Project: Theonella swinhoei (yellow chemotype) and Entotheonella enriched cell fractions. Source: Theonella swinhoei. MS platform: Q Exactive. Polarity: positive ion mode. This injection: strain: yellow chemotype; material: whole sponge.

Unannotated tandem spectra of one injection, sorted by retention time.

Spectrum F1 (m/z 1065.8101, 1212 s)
604.3974: 43 / 542.8602: 41 / 310.2780: 46 / 309.2758: 543 / 284.2632: 167 / 283.2602: 1000 / 281.2446: 70 / 216.9481: 38 / 131.8638: 37 / 85.0702: 40

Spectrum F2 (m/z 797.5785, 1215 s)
656.5215: 104 / 374.8671: 82 / 310.2785: 193 / 309.2759: 1000 / 306.9977: 89 / 227.1982: 355

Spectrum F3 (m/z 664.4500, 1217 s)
617.2360: 49 / 555.1481: 50 / 552.3251: 101 / 551.3260: 400 / 496.2621: 401 / 495.7132: 58 / 495.2603: 1000 / 439.1981: 237 / 365.2433: 51 / 310.2783: 68 / 309.2761: 320 / 271.0574: 41 / 240.8713: 36

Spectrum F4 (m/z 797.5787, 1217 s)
486.0940: 111 / 311.8591: 83 / 310.2795: 149 / 309.2759: 1000 / 227.1971: 157 / 218.8449: 83 / 210.9100: 73 / 120.9632: 53

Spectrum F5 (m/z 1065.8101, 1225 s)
1040.8180: 55 / 1021.7552: 60 / 410.4945: 56 / 340.1389: 49 / 310.2780: 65 / 309.2751: 581 / 307.2598: 106 / 284.2628: 174 / 283.2604: 1000 / 281.2435: 94 / 183.1547: 53 / 115.1295: 52 / 92.0442: 49 / 83.0858: 48 / 81.0697: 73 / 75.0752: 39

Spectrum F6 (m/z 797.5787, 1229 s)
501.9317: 121 / 373.7378: 113 / 310.2787: 142 / 309.2762: 1000 / 137.0517: 68

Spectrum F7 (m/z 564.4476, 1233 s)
550.3365: 33 / 426.3773: 117 / 425.3744: 300 / 399.8146: 28 / 324.2123: 34 / 310.3072: 38 / 282.2731: 31 / 199.1297: 37 / 183.0877: 27 / 155.7998: 27 / 140.0806: 1000

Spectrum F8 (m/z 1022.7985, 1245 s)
940.9753: 52 / 389.9896: 46 / 310.2788: 62 / 309.2753: 548 / 307.2559: 47 / 284.2639: 243 / 283.2605: 1000 / 183.9057: 45 / 95.0852: 48 / 81.0699: 60

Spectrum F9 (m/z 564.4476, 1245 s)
426.3762: 135 / 425.3738: 369 / 391.8986: 49 / 184.1115: 34 / 169.1285: 40 / 140.0806: 1000 / 66.0079: 33

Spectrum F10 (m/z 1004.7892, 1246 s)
886.5894: 53 / 310.2788: 177 / 309.2756: 1000 / 292.9960: 39 / 99.0451: 42 / 95.0855: 42 / 92.0444: 226

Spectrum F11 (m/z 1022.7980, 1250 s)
808.9010: 58 / 641.2321: 52 / 591.0886: 45 / 515.6755: 53 / 310.2791: 78 / 309.2762: 576 / 307.2564: 53 / 284.2644: 329 / 283.2607: 1000 / 109.1006: 46 / 95.0856: 71

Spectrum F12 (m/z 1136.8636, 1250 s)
961.1882: 26 / 820.5937: 28 / 709.3129: 30 / 622.5944: 24 / 615.6404: 27 / 311.2818: 53 / 310.2786: 458 / 309.2756: 1000 / 275.2130: 30 / 227.8129: 25 / 131.0075: 24 / 121.1003: 24 / 99.0437: 32 / 97.1006: 49 / 95.0849: 31 / 83.0851: 30 / 81.0692: 25

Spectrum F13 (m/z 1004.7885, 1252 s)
650.1906: 42 / 464.2076: 41 / 367.9963: 40 / 337.8665: 41 / 310.2789: 189 / 309.2759: 1000 / 182.7759: 38 / 115.9347: 40 / 92.0443: 113 / 83.0856: 41

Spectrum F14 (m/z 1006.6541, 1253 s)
415.1687: 85 / 377.1904: 108 / 321.1293: 107 / 310.2784: 104 / 309.2761: 1000 / 268.2386: 52 / 219.1732: 64 / 200.2069: 48 / 163.1100: 95 / 149.8138: 62 / 95.0851: 84 / 92.0452: 104 / 86.0139: 47 / 71.8827: 56

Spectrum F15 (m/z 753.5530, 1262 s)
433.2251: 22 / 310.2789: 276 / 309.2760: 1000 / 228.2011: 21 / 227.1983: 113 / 164.0065: 29 / 133.0844: 70 / 120.9655: 34

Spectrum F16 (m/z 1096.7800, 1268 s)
1096.7894: 1000 / 815.5464: 72 / 425.2746: 61 / 310.2799: 307 / 309.2755: 560 / 95.0856: 46

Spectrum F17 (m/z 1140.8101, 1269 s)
1140.8083: 1000 / 568.5850: 64 / 310.2791: 264 / 309.2746: 379 / 167.8803: 60 / 92.0452: 125 / 85.9147: 63

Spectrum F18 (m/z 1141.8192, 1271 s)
1141.8190: 1000 / 1139.8015: 148 / 1060.5259: 45 / 755.7682: 42 / 380.6658: 38 / 360.1053: 36 / 309.8017: 39 / 185.0400: 39 / 158.0839: 35 / 110.0899: 40

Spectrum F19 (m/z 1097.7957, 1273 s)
1097.7914: 1000 / 1095.7791: 654 / 753.6432: 52 / 606.6816: 56 / 563.8023: 59 / 303.6815: 43 / 274.1219: 44 / 180.9123: 46 / 109.0236: 49 / 86.0935: 48
